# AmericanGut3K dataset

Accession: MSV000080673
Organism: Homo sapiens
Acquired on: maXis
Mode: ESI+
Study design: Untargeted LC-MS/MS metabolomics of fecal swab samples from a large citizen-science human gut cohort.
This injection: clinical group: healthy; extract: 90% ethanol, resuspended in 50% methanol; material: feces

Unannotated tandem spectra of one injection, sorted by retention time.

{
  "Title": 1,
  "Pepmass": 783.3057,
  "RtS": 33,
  "m_z": [97.028, 101.026, 113.059, 143.070, 144.069, 145.051, 163.061, 173.087, 185.080, 203.089, 221.100, 222.101, 236.990, 241.067, 295.072, 341.126, 345.235, 383.151, 384.156, 441.193, 528.053, 653.171],
  "int": [41, 13, 20, 77, 22, 12, 9, 9, 26, 56, 100, 10, 10, 12, 7, 8, 8, 57, 14, 15, 10, 8]
}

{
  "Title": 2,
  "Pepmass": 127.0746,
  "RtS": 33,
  "m_z": [81.071, 82.025, 85.945, 86.097, 109.027, 109.064, 110.069, 118.005, 120.016, 122.022, 122.076, 127.075],
  "int": [100, 11, 8, 12, 22, 59, 14, 14, 10, 11, 15, 94]
}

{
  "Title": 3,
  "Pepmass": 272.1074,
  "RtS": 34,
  "m_z": [102.047, 110.070, 112.056, 123.052, 136.061, 140.105, 148.029, 165.041, 167.120, 168.057, 168.099, 172.009, 178.096, 207.012, 233.057, 235.058, 235.124, 250.982, 253.110, 255.100, 255.160, 272.110],
  "int": [2, 2, 3, 3, 2, 6, 3, 2, 3, 3, 2, 4, 3, 2, 2, 2, 3, 2, 2, 2, 2, 100]
}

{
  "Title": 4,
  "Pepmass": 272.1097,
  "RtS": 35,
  "m_z": [84.080, 86.097, 88.940, 98.977, 110.073, 111.045, 122.025, 136.062, 140.107, 182.118, 183.116, 192.028, 201.072, 203.139, 209.110, 211.081, 212.095, 213.117, 223.117, 253.154, 266.912, 272.111],
  "int": [4, 6, 2, 2, 3, 3, 2, 6, 2, 2, 3, 2, 2, 3, 2, 4, 4, 2, 2, 2, 2, 100]
}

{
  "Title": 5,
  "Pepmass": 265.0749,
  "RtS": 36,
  "m_z": [84.081, 86.097, 87.030, 117.060, 123.081, 136.989, 149.032, 158.994, 167.090, 178.094, 182.003, 183.121, 200.129, 216.157, 218.138, 228.086, 228.122, 246.133, 247.139, 249.087, 252.081, 265.073],
  "int": [5, 4, 7, 4, 5, 4, 5, 5, 5, 5, 5, 6, 53, 4, 12, 5, 20, 100, 8, 4, 5, 10]
}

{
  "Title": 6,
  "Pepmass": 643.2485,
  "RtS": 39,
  "m_z": [127.051, 147.118, 152.058, 222.049, 257.035, 266.984, 277.021, 283.065, 325.073, 352.057, 389.150, 395.134, 428.125, 469.180, 476.459, 478.078, 481.176, 583.241, 626.233, 640.259, 641.015, 643.242],
  "int": [5, 6, 8, 4, 5, 4, 5, 4, 5, 4, 5, 4, 5, 5, 5, 7, 6, 5, 5, 5, 8, 100]
}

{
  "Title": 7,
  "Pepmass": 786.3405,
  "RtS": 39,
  "m_z": [120.080, 143.070, 144.075, 155.074, 203.095, 221.103, 248.926, 291.934, 292.919, 299.118, 332.098, 333.950, 341.174, 383.149, 385.152, 400.125, 441.198, 539.986, 540.015, 589.564, 622.029, 623.036],
  "int": [24, 41, 5, 7, 7, 26, 5, 5, 6, 6, 5, 9, 6, 10, 10, 6, 13, 6, 11, 10, 100, 11]
}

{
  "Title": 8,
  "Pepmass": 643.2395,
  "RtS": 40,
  "m_z": [122.058, 127.051, 166.086, 188.029, 201.103, 221.107, 235.042, 267.079, 300.101, 326.808, 330.107, 362.157, 456.002, 481.207, 508.272, 520.079, 522.583, 542.161, 550.129, 583.213, 641.012, 643.242],
  "int": [3, 5, 3, 4, 3, 7, 3, 4, 4, 5, 7, 4, 3, 4, 5, 5, 5, 5, 5, 5, 4, 100]
}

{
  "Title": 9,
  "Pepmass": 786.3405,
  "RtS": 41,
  "m_z": [117.055, 135.104, 143.068, 166.087, 168.005, 185.082, 203.093, 204.099, 221.101, 222.104, 279.143, 383.157, 411.104, 413.970, 415.977, 475.992, 477.980, 540.010, 551.019, 622.030, 623.034, 624.017],
  "int": [13, 7, 11, 9, 7, 8, 20, 12, 46, 7, 9, 9, 7, 7, 8, 11, 14, 8, 7, 100, 13, 10]
}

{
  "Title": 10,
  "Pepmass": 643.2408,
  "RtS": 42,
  "m_z": [86.097, 115.032, 202.047, 204.087, 206.093, 236.751, 276.147, 363.099, 382.062, 389.143, 402.232, 416.154, 423.166, 464.177, 481.187, 482.082, 521.188, 537.168, 560.622, 578.158, 641.289, 643.243],
  "int": [4, 3, 3, 6, 3, 3, 2, 3, 2, 2, 3, 3, 3, 7, 3, 2, 5, 3, 3, 3, 5, 100]
}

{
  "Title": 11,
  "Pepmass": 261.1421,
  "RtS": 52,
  "m_z": [83.063, 84.043, 86.078, 86.095, 123.043, 129.063, 132.099, 143.118, 144.119, 145.060, 189.121, 192.087, 196.148, 197.127, 198.056, 214.145, 225.115, 231.059, 242.151, 243.134, 244.158, 248.065],
  "int": [11, 15, 9, 20, 6, 6, 36, 12, 6, 7, 6, 7, 12, 49, 6, 10, 11, 7, 82, 100, 14, 6]
}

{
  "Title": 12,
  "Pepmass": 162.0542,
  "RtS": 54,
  "m_z": [92.058, 100.075, 101.106, 105.068, 126.070, 134.060, 135.045, 136.025, 143.090, 144.040, 145.038, 147.068, 162.053],
  "int": [8, 11, 12, 7, 11, 12, 17, 5, 10, 40, 6, 10, 100]
}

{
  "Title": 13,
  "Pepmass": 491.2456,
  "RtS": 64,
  "m_z": [129.132, 136.081, 152.066, 153.104, 156.074, 157.050, 169.099, 200.127, 202.074, 219.096, 222.157, 226.111, 294.141, 301.025, 318.979, 325.187, 361.116, 366.064, 385.814, 420.174, 435.057, 491.242],
  "int": [5, 6, 6, 6, 6, 8, 20, 6, 12, 7, 14, 5, 6, 5, 6, 5, 7, 6, 8, 7, 5, 100]
}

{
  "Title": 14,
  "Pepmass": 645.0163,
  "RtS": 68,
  "m_z": [127.037, 154.060, 206.097, 231.084, 232.046, 331.237, 377.206, 422.165, 459.973, 464.192, 495.266, 500.852, 562.515, 601.084, 622.046, 625.119, 634.251, 636.638, 642.336, 642.911, 643.168, 643.246],
  "int": [58, 67, 52, 69, 56, 65, 46, 46, 54, 52, 44, 48, 94, 71, 46, 56, 44, 48, 44, 46, 50, 100]
}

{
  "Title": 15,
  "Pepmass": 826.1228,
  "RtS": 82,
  "m_z": [185.075, 188.072, 205.095, 227.929, 264.934, 270.924, 309.948, 323.150, 337.159, 413.979, 415.976, 422.817, 455.993, 499.089, 540.004, 576.711, 577.621, 616.561, 622.031, 623.047, 624.021, 644.025],
  "int": [4, 17, 23, 8, 4, 5, 5, 4, 4, 11, 4, 6, 4, 8, 6, 4, 6, 5, 100, 6, 4, 5]
}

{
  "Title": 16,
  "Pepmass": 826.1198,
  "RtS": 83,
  "m_z": [142.070, 147.060, 166.075, 170.061, 188.069, 203.118, 205.094, 206.099, 210.096, 269.039, 271.995, 290.983, 349.970, 449.983, 539.966, 541.143, 573.181, 622.029, 623.040, 624.014, 702.966, 780.613],
  "int": [6, 6, 6, 6, 30, 6, 37, 9, 7, 6, 7, 7, 11, 7, 9, 8, 7, 100, 10, 6, 6, 6]
}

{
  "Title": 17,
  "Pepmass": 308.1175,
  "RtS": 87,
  "m_z": [84.078, 87.044, 109.028, 112.108, 156.080, 166.870, 170.992, 177.078, 183.108, 205.013, 227.029, 227.065, 231.084, 233.982, 240.076, 244.170, 251.102, 261.064, 264.906, 266.167, 302.036, 308.118],
  "int": [11, 11, 8, 10, 9, 10, 7, 7, 9, 8, 7, 8, 11, 11, 7, 7, 7, 14, 8, 11, 8, 100]
}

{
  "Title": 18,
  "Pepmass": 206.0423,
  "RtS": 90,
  "m_z": [115.053, 118.064, 119.067, 132.045, 143.072, 144.078, 146.060, 159.090, 170.060, 188.070, 189.072, 206.042],
  "int": [6, 22, 4, 4, 6, 14, 51, 8, 10, 100, 10, 11]
}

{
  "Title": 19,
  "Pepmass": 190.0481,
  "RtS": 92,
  "m_z": [84.958, 89.041, 113.061, 116.049, 126.955, 137.013, 139.982, 144.957, 146.053, 147.068, 163.028, 167.975, 172.042, 190.050],
  "int": [4, 5, 6, 10, 6, 4, 6, 12, 7, 7, 7, 5, 5, 100]
}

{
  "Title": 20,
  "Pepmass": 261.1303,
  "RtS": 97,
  "m_z": [86.096, 121.043, 129.063, 129.105, 132.101, 135.041, 136.073, 142.044, 148.063, 153.093, 163.028, 165.979, 171.036, 189.117, 200.062, 229.158, 236.991, 239.915, 240.282, 244.121, 245.091, 261.130],
  "int": [4, 2, 2, 2, 4, 1, 1, 2, 1, 2, 2, 2, 1, 2, 2, 1, 1, 2, 1, 3, 2, 100]
}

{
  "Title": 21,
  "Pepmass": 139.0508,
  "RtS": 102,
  "m_z": [91.023, 102.948, 104.032, 107.956, 126.046, 131.043, 137.010, 137.037, 139.052],
  "int": [14, 18, 12, 10, 29, 12, 11, 14, 100]
}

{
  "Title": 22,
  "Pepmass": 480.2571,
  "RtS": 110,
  "m_z": [115.084, 138.056, 147.114, 168.061, 186.082, 213.120, 214.105, 225.092, 233.120, 240.139, 247.100, 268.140, 269.135, 333.139, 375.185, 384.120, 395.194, 395.781, 434.007, 437.087, 460.175, 480.255],
  "int": [6, 14, 6, 12, 11, 24, 7, 7, 7, 13, 7, 29, 7, 7, 6, 10, 7, 7, 9, 8, 7, 100]
}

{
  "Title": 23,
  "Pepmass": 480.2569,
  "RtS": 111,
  "m_z": [84.044, 114.050, 126.057, 127.059, 129.104, 130.098, 136.076, 138.052, 152.061, 182.098, 191.069, 204.084, 251.003, 268.143, 269.148, 299.106, 321.098, 330.046, 335.076, 461.214, 477.212, 480.255],
  "int": [6, 5, 6, 5, 6, 5, 5, 7, 6, 5, 5, 11, 9, 14, 6, 5, 5, 6, 6, 5, 8, 100]
}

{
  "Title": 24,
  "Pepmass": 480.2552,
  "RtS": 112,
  "m_z": [98.058, 116.069, 126.050, 138.055, 152.130, 162.115, 166.076, 204.087, 213.122, 231.089, 240.147, 244.949, 268.137, 269.143, 276.102, 315.043, 324.191, 338.122, 345.216, 465.166, 478.728, 480.253],
  "int": [4, 6, 4, 10, 3, 3, 4, 4, 11, 3, 17, 4, 24, 8, 5, 4, 5, 5, 4, 4, 3, 100]
}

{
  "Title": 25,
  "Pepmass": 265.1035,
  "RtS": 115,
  "m_z": [84.081, 86.096, 88.047, 97.058, 129.103, 143.114, 150.056, 152.024, 161.105, 163.127, 174.103, 190.105, 193.128, 197.047, 206.101, 207.128, 213.049, 217.091, 242.119, 246.088, 247.257, 265.101],
  "int": [10, 11, 11, 11, 22, 11, 13, 10, 10, 11, 12, 10, 11, 10, 11, 18, 11, 17, 11, 18, 11, 100]
}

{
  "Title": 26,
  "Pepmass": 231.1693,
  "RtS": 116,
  "m_z": [84.082, 86.097, 115.862, 116.071, 120.079, 127.046, 129.100, 132.098, 133.107, 139.085, 167.033, 170.069, 182.081, 184.029, 185.031, 186.171, 201.063, 203.170, 204.094, 204.943, 212.099, 231.166],
  "int": [15, 24, 5, 20, 9, 7, 6, 14, 7, 7, 5, 11, 6, 6, 10, 8, 8, 9, 7, 8, 9, 100]
}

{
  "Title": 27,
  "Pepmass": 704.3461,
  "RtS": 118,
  "m_z": [126.056, 173.092, 175.055, 181.130, 183.112, 185.083, 200.145, 211.109, 228.133, 251.096, 274.139, 330.202, 431.204, 501.271, 532.258, 533.259, 554.133, 578.200, 685.347, 701.269, 702.299, 704.349],
  "int": [10, 48, 7, 8, 7, 14, 19, 6, 16, 12, 23, 7, 25, 29, 46, 15, 7, 7, 7, 12, 9, 100]
}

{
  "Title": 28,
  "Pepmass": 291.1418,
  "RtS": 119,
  "m_z": [81.027, 86.095, 87.099, 137.021, 138.050, 162.088, 165.037, 171.110, 188.070, 195.089, 205.052, 205.094, 208.002, 245.056, 245.125, 248.180, 252.133, 253.134, 259.118, 260.127, 263.157, 291.141],
  "int": [7, 7, 12, 7, 11, 7, 9, 9, 12, 11, 8, 9, 7, 8, 8, 7, 7, 9, 91, 9, 7, 100]
}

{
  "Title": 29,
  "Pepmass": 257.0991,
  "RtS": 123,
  "m_z": [86.096, 87.059, 100.074, 110.070, 139.037, 147.071, 155.028, 165.093, 169.067, 171.007, 175.935, 183.107, 190.076, 192.113, 199.139, 200.085, 225.097, 239.902, 240.120, 241.129, 245.105, 257.099],
  "int": [8, 6, 3, 3, 4, 6, 6, 4, 4, 4, 5, 4, 4, 5, 4, 5, 5, 3, 5, 8, 5, 100]
}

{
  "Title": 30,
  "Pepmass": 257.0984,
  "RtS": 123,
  "m_z": [110.074, 112.049, 132.093, 136.079, 162.981, 166.051, 167.101, 173.126, 183.089, 195.147, 212.052, 217.126, 224.055, 227.955, 228.181, 239.159, 241.067, 241.104, 242.133, 247.837, 249.156, 257.099],
  "int": [2, 2, 3, 3, 2, 2, 2, 2, 2, 3, 4, 2, 3, 3, 4, 5, 2, 2, 2, 3, 3, 100]
}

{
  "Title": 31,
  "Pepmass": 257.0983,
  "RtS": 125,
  "m_z": [84.081, 84.959, 85.025, 86.095, 110.071, 157.110, 162.066, 166.908, 191.092, 193.055, 195.081, 207.026, 226.104, 235.043, 236.148, 237.097, 238.025, 239.058, 239.149, 247.799, 251.018, 257.098],
  "int": [5, 4, 4, 4, 3, 3, 4, 3, 3, 3, 5, 3, 3, 4, 4, 4, 3, 3, 5, 3, 3, 100]
}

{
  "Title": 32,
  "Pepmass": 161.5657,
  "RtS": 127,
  "m_z": [84.079, 87.012, 91.021, 104.030, 114.015, 120.080, 125.017, 125.040, 126.042, 135.047, 137.010, 139.050, 145.014, 148.059, 157.036],
  "int": [17, 24, 23, 22, 24, 27, 38, 21, 100, 76, 21, 53, 22, 88, 26]
}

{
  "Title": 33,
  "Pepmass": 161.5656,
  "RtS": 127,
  "m_z": [100.992, 110.064, 112.087, 113.035, 119.000, 120.080, 122.039, 126.042, 126.074, 130.053, 135.051, 139.052, 139.074, 140.088, 145.019, 148.055, 159.837],
  "int": [10, 9, 10, 13, 25, 45, 13, 42, 6, 18, 12, 100, 13, 12, 37, 40, 11]
}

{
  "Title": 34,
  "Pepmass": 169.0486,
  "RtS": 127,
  "m_z": [89.059, 93.035, 100.983, 117.038, 123.077, 123.866, 126.046, 127.974, 131.122, 135.055, 137.070, 139.051, 140.049, 146.041, 147.029, 148.027, 148.055, 151.025, 156.077, 160.990, 163.025, 169.052],
  "int": [11, 14, 19, 13, 10, 15, 40, 9, 16, 24, 10, 38, 14, 15, 20, 15, 54, 13, 15, 12, 25, 100]
}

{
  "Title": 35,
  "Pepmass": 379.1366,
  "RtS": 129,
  "m_z": [116.072, 120.081, 136.080, 144.079, 201.062, 202.074, 216.088, 218.102, 225.063, 226.072, 240.091, 241.099, 246.099, 258.097, 262.123, 263.130, 286.090, 287.088, 335.103, 345.123, 377.177, 379.138],
  "int": [19, 13, 6, 5, 7, 6, 48, 6, 8, 7, 14, 7, 6, 6, 13, 6, 8, 5, 8, 5, 7, 100]
}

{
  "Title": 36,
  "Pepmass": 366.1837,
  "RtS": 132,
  "m_z": [86.097, 93.071, 120.082, 121.094, 185.088, 201.120, 201.151, 210.112, 219.150, 233.169, 234.138, 247.142, 248.145, 266.134, 302.157, 323.149, 347.168, 348.174, 352.146, 364.153, 364.187, 366.181],
  "int": [6, 7, 22, 7, 6, 9, 6, 6, 11, 7, 5, 16, 7, 6, 5, 6, 100, 22, 6, 8, 8, 61]
}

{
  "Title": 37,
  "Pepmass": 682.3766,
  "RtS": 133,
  "m_z": [120.063, 141.098, 169.094, 195.117, 221.106, 247.109, 266.143, 294.187, 318.164, 353.159, 377.205, 395.228, 396.216, 438.259, 466.270, 467.103, 491.300, 510.275, 611.335, 679.282, 680.302, 682.378],
  "int": [10, 11, 35, 10, 12, 8, 10, 14, 9, 9, 16, 15, 8, 11, 13, 10, 8, 11, 12, 11, 9, 100]
}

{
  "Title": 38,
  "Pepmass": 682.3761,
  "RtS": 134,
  "m_z": [169.099, 177.056, 199.109, 217.124, 254.148, 266.155, 295.188, 318.165, 346.147, 364.104, 372.185, 377.219, 395.221, 448.252, 466.271, 523.003, 530.072, 593.321, 611.324, 628.654, 672.752, 682.378],
  "int": [16, 10, 8, 6, 7, 7, 8, 12, 6, 6, 6, 7, 9, 13, 17, 6, 7, 7, 6, 7, 6, 100]
}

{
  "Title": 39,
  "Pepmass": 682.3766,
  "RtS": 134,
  "m_z": [126.052, 141.102, 169.096, 217.117, 254.115, 256.181, 266.150, 280.164, 298.175, 334.153, 363.673, 365.221, 384.942, 395.228, 424.152, 438.199, 448.262, 466.263, 467.273, 518.132, 555.674, 682.380],
  "int": [9, 17, 20, 20, 6, 5, 19, 7, 13, 6, 6, 8, 7, 7, 5, 8, 7, 19, 9, 7, 5, 100]
}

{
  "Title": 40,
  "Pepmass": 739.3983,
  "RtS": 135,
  "m_z": [156.076, 254.158, 272.170, 274.136, 337.216, 355.111, 371.190, 372.197, 378.279, 396.235, 408.170, 439.175, 448.259, 458.985, 567.310, 599.182, 610.414, 612.343, 654.884, 737.303, 737.363, 739.402],
  "int": [6, 5, 5, 12, 4, 5, 38, 19, 4, 5, 5, 4, 6, 4, 9, 4, 5, 7, 5, 12, 5, 100]
}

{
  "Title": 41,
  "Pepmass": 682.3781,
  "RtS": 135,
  "m_z": [141.103, 167.108, 169.096, 169.134, 183.147, 190.087, 195.108, 217.120, 218.123, 266.189, 274.114, 286.252, 340.188, 351.210, 377.216, 438.272, 448.251, 456.189, 466.264, 611.332, 679.293, 682.383],
  "int": [12, 7, 14, 8, 9, 7, 6, 21, 10, 6, 6, 6, 7, 7, 6, 8, 8, 11, 20, 7, 9, 100]
}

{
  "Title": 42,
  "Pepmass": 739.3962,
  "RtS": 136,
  "m_z": [145.100, 169.091, 169.135, 171.119, 234.110, 274.138, 294.185, 298.173, 319.177, 371.131, 371.191, 372.193, 495.293, 500.310, 523.298, 556.805, 567.305, 611.346, 612.344, 706.065, 737.187, 739.396],
  "int": [10, 7, 10, 7, 7, 24, 16, 10, 8, 9, 71, 15, 10, 7, 8, 7, 8, 15, 13, 7, 7, 100]
}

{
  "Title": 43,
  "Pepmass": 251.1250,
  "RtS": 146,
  "m_z": [86.096, 88.041, 91.053, 111.944, 119.047, 143.118, 145.034, 145.106, 146.058, 147.045, 158.043, 175.037, 175.127, 177.054, 188.073, 192.042, 194.934, 207.067, 219.079, 234.158, 239.125, 251.127],
  "int": [10, 4, 3, 3, 3, 4, 5, 6, 3, 7, 6, 9, 4, 5, 3, 4, 5, 8, 5, 6, 3, 100]
}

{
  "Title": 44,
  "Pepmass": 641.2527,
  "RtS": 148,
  "m_z": [89.059, 133.085, 156.012, 177.113, 271.032, 371.226, 372.229],
  "int": [19, 23, 12, 11, 15, 100, 15]
}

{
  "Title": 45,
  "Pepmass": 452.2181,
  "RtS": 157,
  "m_z": [393.209, 394.213, 452.218],
  "int": [66, 10, 100]
}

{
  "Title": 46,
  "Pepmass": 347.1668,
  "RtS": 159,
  "m_z": [86.096, 104.054, 108.999, 120.075, 132.097, 161.059, 179.053, 185.072, 187.143, 188.145, 201.124, 215.137, 221.093, 271.126, 285.108, 287.120, 301.121, 331.133, 334.201, 341.170, 345.151, 347.166],
  "int": [5, 2, 3, 3, 3, 4, 3, 3, 11, 3, 7, 12, 3, 3, 5, 3, 4, 3, 3, 3, 9, 100]
}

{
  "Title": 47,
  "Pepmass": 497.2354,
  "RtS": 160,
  "m_z": [495.242, 497.238],
  "int": [100, 95]
}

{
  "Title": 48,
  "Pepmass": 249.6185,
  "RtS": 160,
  "m_z": [139.050, 145.016, 148.056, 152.058, 161.066, 162.070, 163.026, 174.069, 181.041, 183.078, 187.028, 189.043, 190.048, 196.084, 205.037, 205.092, 205.863, 207.054, 218.099, 227.104, 233.068, 240.139],
  "int": [19, 14, 10, 8, 23, 6, 23, 7, 6, 35, 5, 24, 6, 17, 4, 29, 5, 40, 5, 100, 27, 5]
}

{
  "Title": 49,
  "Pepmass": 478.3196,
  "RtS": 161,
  "m_z": [89.059, 133.085, 177.112, 221.137, 265.164, 459.280, 460.284, 461.286, 476.307],
  "int": [41, 45, 23, 8, 4, 100, 23, 5, 54]
}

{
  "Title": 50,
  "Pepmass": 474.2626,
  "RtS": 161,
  "m_z": [89.059, 133.085, 177.111, 221.138, 459.280, 460.284],
  "int": [32, 35, 19, 6, 100, 13]
}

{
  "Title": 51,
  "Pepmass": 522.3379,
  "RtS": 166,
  "m_z": [89.059, 133.085, 177.111, 221.138, 503.307, 504.309, 505.311, 520.333, 522.338],
  "int": [41, 43, 23, 8, 100, 22, 5, 94, 5]
}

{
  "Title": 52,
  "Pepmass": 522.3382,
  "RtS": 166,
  "m_z": [89.059, 133.085, 177.111, 221.137, 503.306, 504.309, 505.312, 520.333, 522.339],
  "int": [43, 45, 21, 6, 100, 23, 5, 92, 5]
}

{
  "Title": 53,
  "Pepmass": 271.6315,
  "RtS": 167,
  "m_z": [89.058, 139.054, 145.014, 161.064, 163.028, 174.073, 181.040, 183.076, 187.027, 189.041, 196.086, 205.090, 207.053, 225.065, 227.104, 233.069, 240.110, 249.115, 250.120, 251.080, 252.081, 259.082],
  "int": [15, 7, 9, 21, 26, 15, 8, 21, 9, 19, 7, 20, 54, 6, 48, 21, 7, 100, 11, 68, 9, 7]
}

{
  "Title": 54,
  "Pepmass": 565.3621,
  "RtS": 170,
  "m_z": [89.059, 133.085, 177.111, 221.137, 547.332, 548.335, 549.338, 565.362],
  "int": [36, 40, 18, 6, 100, 24, 6, 40]
}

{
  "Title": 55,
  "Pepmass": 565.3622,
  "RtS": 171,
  "m_z": [89.059, 133.085, 177.111, 221.138, 547.332, 548.335, 549.338, 565.362],
  "int": [35, 41, 20, 6, 100, 26, 5, 41]
}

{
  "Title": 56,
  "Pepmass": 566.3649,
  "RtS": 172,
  "m_z": [89.059, 133.085, 177.111, 221.137, 547.333, 548.335, 564.359, 566.365],
  "int": [23, 26, 12, 5, 62, 16, 100, 6]
}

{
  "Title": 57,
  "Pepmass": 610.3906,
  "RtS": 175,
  "m_z": [89.059, 133.085, 177.111, 591.358, 592.361, 608.385, 610.389],
  "int": [26, 28, 10, 44, 12, 100, 6]
}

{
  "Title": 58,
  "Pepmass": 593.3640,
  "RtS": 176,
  "m_z": [87.043, 89.059, 131.070, 133.085, 175.096, 177.111, 221.137, 265.164, 309.189, 353.217, 547.333, 591.359, 593.363],
  "int": [4, 52, 5, 67, 4, 43, 14, 9, 6, 6, 4, 100, 6]
}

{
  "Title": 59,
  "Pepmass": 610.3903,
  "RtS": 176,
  "m_z": [89.059, 133.085, 177.111, 591.359, 592.363, 608.385, 610.390],
  "int": [22, 25, 10, 45, 12, 100, 6]
}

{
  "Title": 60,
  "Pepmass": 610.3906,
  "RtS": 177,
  "m_z": [89.059, 133.085, 177.111, 591.359, 592.363, 608.386, 610.391],
  "int": [24, 27, 11, 46, 12, 100, 6]
}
